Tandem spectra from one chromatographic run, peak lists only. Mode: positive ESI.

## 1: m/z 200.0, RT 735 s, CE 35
72.2 : 4; 127.2 : 4; 136.0 : 1; 156.1 : 4; 158.9 : 100; 171.9 : 3; 176.9 : 9; 182.0 : 13

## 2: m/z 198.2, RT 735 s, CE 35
69.1 : 26; 72.0 : 8; 78.8 : 16; 81.0 : 51; 82.1 : 12; 83.0 : 32; 85.8 : 16; 94.8 : 48; 96.9 : 52; 99.8 : 22; 107.0 : 41; 109.2 : 12; 111.1 : 28; 114.0 : 25; 121.0 : 72; 125.1 : 8; 128.2 : 10; 139.0 : 11; 140.1 : 11; 156.9 : 100; 164.3 : 8; 180.0 : 51

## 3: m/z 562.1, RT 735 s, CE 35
331.0 : 11; 341.6 : 14; 472.6 : 46; 520.9 : 42; 543.7 : 100

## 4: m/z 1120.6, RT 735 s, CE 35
534.8 : 29; 565.1 : 35; 579.3 : 76; 584.4 : 17; 749.7 : 80; 878.2 : 20; 890.2 : 50; 1016.3 : 100

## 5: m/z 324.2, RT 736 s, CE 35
212.1 : 3; 268.2 : 100

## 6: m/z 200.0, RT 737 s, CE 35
72.8 : 2; 86.0 : 1; 99.2 : 2; 102.2 : 3; 122.0 : 5; 155.3 : 4; 158.1 : 3; 158.9 : 100; 173.1 : 5

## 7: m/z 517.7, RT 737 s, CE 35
265.2 : 35; 472.1 : 22; 475.3 : 41; 476.2 : 56; 477.2 : 79; 486.0 : 100; 499.2 : 63; 502.2 : 78

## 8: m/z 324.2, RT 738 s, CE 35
212.1 : 3; 268.2 : 100; 279.1 : 1

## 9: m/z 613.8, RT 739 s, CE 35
229.9 : 34; 550.1 : 21; 595.9 : 34; 596.8 : 100

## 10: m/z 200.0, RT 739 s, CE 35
93.9 : 2; 98.0 : 2; 110.0 : 3; 112.0 : 8; 145.1 : 10; 157.3 : 4; 159.0 : 100; 176.8 : 3; 182.0 : 20

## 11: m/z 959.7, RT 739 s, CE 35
944.8 : 100

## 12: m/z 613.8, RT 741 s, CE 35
397.0 : 100; 510.8 : 51; 596.1 : 76

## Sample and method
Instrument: LTQ-FT (Thermo Fisher Scientific)
Sample: blank injection
Project: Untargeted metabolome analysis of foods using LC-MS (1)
